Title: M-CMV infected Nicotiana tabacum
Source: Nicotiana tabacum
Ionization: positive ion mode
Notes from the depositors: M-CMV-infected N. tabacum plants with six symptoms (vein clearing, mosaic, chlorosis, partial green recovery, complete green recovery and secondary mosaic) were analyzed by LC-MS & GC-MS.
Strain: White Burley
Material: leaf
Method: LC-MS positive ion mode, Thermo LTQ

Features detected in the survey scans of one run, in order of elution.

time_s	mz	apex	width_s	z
38	710.0	1.9e4	3	-
38	360.9	1.9e4	2	-
38	921.5	1.8e4	2	1
38	383.1	1.8e4	3	-
38	913.4	1.7e4	1	-
38	996.6	1.7e4	2	-
38	914.7	1.6e4	2	-
38	998.6	1.6e4	2	-
38	905.7	1.5e4	2	1
38	836.8	1.5e4	2	-
38	839.7	1.5e4	2	-
38	955.6	1.4e4	2	-
38	924.7	1.4e4	3	1
38	829.6	1.3e4	2	-
38	495.0	1.1e4	2	-
38	343.0	5.0e4	2	-
38	610.7	4.8e4	3	-
38	528.8	4.8e4	2	-
38	464.8	3.9e4	2	-
38	696.6	3.6e4	2	-
38	716.8	3.3e4	2	-
38	762.7	3.1e4	2	-
38	381.0	3.0e4	2	-
38	297.0	3.0e4	2	-
38	680.7	2.8e4	2	-
38	594.1	2.7e4	2	-
38	662.7	2.4e4	3	-
38	798.6	2.4e4	2	-
38	700.7	2.1e4	3	-
38	670.7	2.1e4	2	-
38	821.6	2.1e4	2	-
38	846.7	2.0e4	2	1
38	881.6	2.0e4	4	-
38	870.6	1.9e4	4	-
38	108.9	1.9e4	2	-
38	634.6	1.8e4	4	-
38	211.1	1.7e4	3	-
38	788.6	1.7e4	2	-
38	744.8	1.7e4	2	-
38	752.3	1.6e4	3	-
38	956.6	1.6e4	2	-
38	884.7	1.5e4	2	-
38	738.6	1.5e4	2	-
38	668.9	1.4e4	2	-
38	872.9	1.4e4	5	-
38	990.2	1.4e4	4	-
38	830.8	1.4e4	2	1
38	753.6	1.4e4	2	-
38	994.6	1.4e4	1	-
38	920.5	1.4e4	2	-
38	708.9	1.3e4	4	-
38	732.6	1.3e4	5	-
38	931.5	1.2e4	3	-
38	646.7	1.2e4	2	1
38	755.3	1.2e4	3	-
38	917.3	1.2e4	3	-
38	342.2	1.1e4	2	-
38	957.9	1.1e4	2	1
38	942.8	1.1e4	2	-
38	834.6	1.1e4	2	-
38	804.6	1.0e4	3	-
38	410.8	9.9e3	2	-
38	939.9	9.6e3	2	-
38	969.4	9.5e3	2	-
38	935.1	9.2e3	3	-
39	616.7	5.1e4	2	-
39	177.1	4.9e4	2	-
39	366.9	4.7e4	2	-
39	325.3	4.5e4	2	-
39	189.1	3.2e4	2	-
39	536.9	2.9e4	4	-
39	584.9	2.8e4	2	1
39	754.6	2.3e4	2	-
39	620.8	2.2e4	1	-
39	770.6	2.1e4	1	-
39	772.5	1.9e4	2	-
39	586.8	1.7e4	2	-
39	852.7	1.7e4	2	1
39	706.5	1.5e4	2	-
39	266.3	1.5e4	4	-
39	739.9	1.5e4	7	-
39	745.8	1.5e4	3	-
39	782.5	1.4e4	2	-
39	789.7	1.4e4	2	-
39	583.9	1.4e4	2	-
39	767.8	1.3e4	4	1
39	992.2	1.3e4	2	-
39	790.7	1.3e4	3	-
39	579.8	1.2e4	3	-
39	693.9	1.2e4	2	-
39	974.4	1.1e4	6	-
39	760.3	9.9e3	6	-
39	843.4	9.5e3	2	-
39	606.0	9.2e3	4	-
39	432.8	9.2e3	2	-
39	874.4	9.2e3	2	-
39	857.8	8.7e3	2	-
39	817.7	8.7e3	2	-
39	245.2	4.6e4	2	-
39	263.2	4.0e4	1	-
39	223.1	3.5e4	2	-
39	173.1	3.1e4	2	-
39	156.1	2.2e4	2	-
39	221.1	2.0e4	2	-
39	730.0	1.7e4	2	-
39	801.9	1.4e4	2	-
39	667.9	1.3e4	3	-
39	820.7	1.2e4	3	-
39	639.8	1.1e4	2	-
39	975.2	1.1e4	4	-
39	174.0	1.1e4	2	-
39	359.9	1.0e4	2	-
39	810.6	9.3e3	2	-
39	301.2	8.8e3	2	-
39	775.6	8.7e3	3	-
39	494.3	8.7e3	2	-
39	304.3	2.7e4	1	-
39	249.2	1.6e4	6	-
40	320.0	2.2e4	1	-
40	305.3	1.1e4	2	-
40	277.2	3.2e4	1	-
40	355.5	2.2e4	3	-
40	333.9	1.5e4	3	-
40	307.1	3.0e4	2	1
40	306.3	1.2e4	2	-
41	89.0	5.1e4	28	-
41	151.1	5.0e4	6	-
41	350.1	2.2e4	3	-
41	332.1	2.1e4	3	-
41	337.2	1.6e4	2	-
41	333.3	1.4e4	2	-
41	295.0	1.2e4	2	-
41	201.2	4.1e4	4	-
41	291.2	1.7e4	2	-
41	221.1	1.3e4	4	-
41	290.3	9.5e3	2	-
42	141.0	3.7e4	2	-
42	265.2	2.3e4	2	-
42	258.2	1.5e4	2	-
42	140.1	1.3e4	5	-
42	248.3	8.7e3	4	-
42	127.1	2.9e4	8	-
42	177.1	2.7e4	2	-
42	114.1	2.6e4	2	-
42	220.1	2.1e4	4	-
42	108.1	1.6e4	5	-
42	97.0	1.4e4	4	-
42	268.2	1.2e4	4	-
42	428.2	1.2e4	3	-
42	203.1	4.4e4	5	-
42	101.0	3.8e4	33	-
42	195.0	2.7e4	3	-
42	325.1	1.3e4	2	1
42	214.2	8.9e3	2	-
43	310.2	2.5e4	2	1
43	100.0	2.1e4	4	-
43	256.2	1.8e4	2	-
43	246.2	3.4e4	2	-
43	222.1	2.5e4	5	-
43	360.2	2.5e4	5	1
43	129.1	2.0e4	8	-
43	247.2	1.4e4	2	-
43	269.2	8.9e3	6	-
44	228.1	2.6e4	5	-
44	92.0	8.8e3	30	-
44	160.1	4.6e4	2	-
44	132.1	4.2e4	2	-
44	111.0	1.6e4	4	-
44	110.1	1.2e4	4	-
44	455.2	9.7e3	3	-
45	337.2	1.2e4	2	-
45	532.3	1.5e4	2	-
45	125.0	1.2e4	8	-
45	417.0	4.0e4	2	1
45	235.2	2.3e4	2	-
45	307.6	1.7e4	2	-
45	394.0	1.7e4	1	-
46	308.0	2.6e4	2	-
46	99.0	3.2e4	10	-
46	278.4	1.7e4	6	-
46	196.1	1.2e4	4	-
47	372.2	1.8e4	2	-
47	369.4	1.2e4	3	-
47	244.2	1.7e4	2	-
48	225.0	3.6e4	3	-
48	104.1	3.4e4	2	-
48	224.2	2.0e4	5	-
48	215.1	1.7e4	3	-
48	401.7	1.2e4	2	-
48	231.1	1.2e4	2	-
49	184.1	5.3e4	3	-
49	175.2	5.2e4	2	1
49	240.2	1.2e4	6	-
49	238.2	8.6e3	3	-
49	277.3	1.5e4	6	-
49	269.2	2.6e4	2	1
49	522.2	1.3e4	4	1
49	365.3	9.5e3	3	1
50	246.4	4.8e4	2	-
51	264.2	4.2e4	2	1
